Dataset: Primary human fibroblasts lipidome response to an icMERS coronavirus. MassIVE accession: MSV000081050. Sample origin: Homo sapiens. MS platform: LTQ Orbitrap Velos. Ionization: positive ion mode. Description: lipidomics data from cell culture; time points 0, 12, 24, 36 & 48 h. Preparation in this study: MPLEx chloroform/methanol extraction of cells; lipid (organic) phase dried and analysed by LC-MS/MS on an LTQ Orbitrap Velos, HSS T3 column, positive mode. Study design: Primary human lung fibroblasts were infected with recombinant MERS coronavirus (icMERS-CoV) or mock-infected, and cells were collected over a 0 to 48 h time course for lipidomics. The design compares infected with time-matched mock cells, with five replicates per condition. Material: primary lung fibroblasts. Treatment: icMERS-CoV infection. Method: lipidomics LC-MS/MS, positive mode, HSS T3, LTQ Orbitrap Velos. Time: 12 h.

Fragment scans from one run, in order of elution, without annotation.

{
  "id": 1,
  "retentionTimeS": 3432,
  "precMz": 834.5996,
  "mz_values": [183.9969, 650.6602, 651.6298, 774.6553, 775.6237],
  "intensity_values": [1000, 73, 153, 315, 610]
}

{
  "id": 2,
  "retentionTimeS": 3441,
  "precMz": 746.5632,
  "mz_values": [184.0160, 603.6860, 604.7312, 605.6641],
  "intensity_values": [542, 92, 182, 1000]
}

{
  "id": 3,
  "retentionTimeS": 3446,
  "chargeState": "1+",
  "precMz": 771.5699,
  "mz_values": [183.9803, 603.5938, 629.6318, 630.6493, 631.6343, 712.5581, 713.6089, 729.6794],
  "intensity_values": [1000, 58, 84, 185, 832, 60, 46, 35]
}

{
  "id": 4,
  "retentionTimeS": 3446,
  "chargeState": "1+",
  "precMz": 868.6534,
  "mz_values": [95.0847, 105.0281, 125.0001, 132.0174, 144.9631, 146.9816, 184.0732, 228.1026, 245.2739, 246.0956, 253.2304, 273.9741, 303.2831, 436.1704, 481.8797, 504.3435, 524.3525, 575.5000, 578.6259, 664.4634, 685.4163, 722.7332],
  "intensity_values": [45, 41, 78, 34, 42, 49, 1000, 38, 41, 39, 43, 40, 38, 38, 42, 120, 37, 75, 40, 45, 266, 40]
}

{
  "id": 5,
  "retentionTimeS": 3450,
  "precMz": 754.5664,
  "mz_values": [120.9660, 146.9817, 164.0082, 184.0732, 266.2841, 267.2873, 364.2610, 365.2644, 366.2671, 389.3050, 390.3083, 391.3113, 571.4643, 591.5347, 613.5135, 695.5060, 711.4924],
  "intensity_values": [37, 53, 126, 101, 36, 44, 126, 166, 83, 517, 1000, 763, 41, 86, 126, 50, 65]
}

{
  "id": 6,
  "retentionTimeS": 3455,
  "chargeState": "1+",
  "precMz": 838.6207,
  "mz_values": [184.0231, 185.0208, 186.0001, 262.1072, 391.2930, 653.7705, 715.6293, 761.6747, 779.6572, 791.6524],
  "intensity_values": [1000, 220, 61, 44, 81, 142, 129, 39, 44, 67]
}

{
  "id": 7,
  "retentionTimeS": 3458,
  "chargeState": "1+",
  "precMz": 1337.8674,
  "mz_values": [388.9758, 612.8159, 630.6334, 708.2864, 786.6338, 816.5757, 851.8932, 954.9533, 969.8405, 970.8835, 971.9418, 972.9328, 1090.7715, 1116.9672, 1131.9359, 1132.9178, 1134.0596, 1135.0001, 1135.9323, 1175.2703, 1176.0294, 1276.9630, 1278.5072, 1313.4468, 1319.1028, 1319.9045],
  "intensity_values": [58, 33, 110, 51, 240, 107, 38, 420, 136, 613, 1000, 245, 43, 335, 52, 380, 701, 139, 39, 54, 206, 93, 146, 118, 105, 351]
}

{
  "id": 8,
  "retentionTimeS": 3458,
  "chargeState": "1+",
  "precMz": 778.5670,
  "mz_values": [385.3281, 386.3347, 387.3206, 389.3800, 390.3647, 392.3490, 393.3571, 394.3417, 637.6977, 759.6655, 760.6981],
  "intensity_values": [224, 384, 203, 192, 435, 771, 1000, 417, 47, 235, 394]
}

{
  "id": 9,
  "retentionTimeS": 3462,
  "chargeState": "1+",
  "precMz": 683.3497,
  "mz_values": [209.2353, 309.2852, 311.2907, 339.9991, 515.5760, 535.6102, 561.9430, 568.6254, 627.6159, 639.7297, 646.8588, 648.0517, 664.7802, 666.1904],
  "intensity_values": [42, 1000, 36, 411, 30, 38, 48, 30, 79, 48, 60, 34, 273, 958]
}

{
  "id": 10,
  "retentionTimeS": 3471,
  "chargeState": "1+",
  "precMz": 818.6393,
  "mz_values": [184.0127, 633.7732, 656.8052, 677.6655, 758.7148, 759.6548, 760.7396, 775.6699],
  "intensity_values": [274, 1000, 48, 202, 31, 223, 177, 139]
}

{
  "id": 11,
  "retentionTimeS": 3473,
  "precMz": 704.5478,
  "mz_values": [184.0732, 185.0769, 314.2760, 339.2891, 340.2923, 341.2953, 364.2592, 365.2636],
  "intensity_values": [1000, 43, 40, 212, 360, 247, 38, 47]
}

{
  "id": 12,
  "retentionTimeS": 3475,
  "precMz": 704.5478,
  "mz_values": [184.0194, 314.3093, 339.3560, 340.3616, 341.3441, 364.3268, 365.3304, 366.3081, 390.3501, 391.3558, 392.3345, 563.7215, 685.6984, 686.6916],
  "intensity_values": [123, 32, 193, 300, 166, 732, 1000, 544, 76, 128, 83, 44, 82, 285]
}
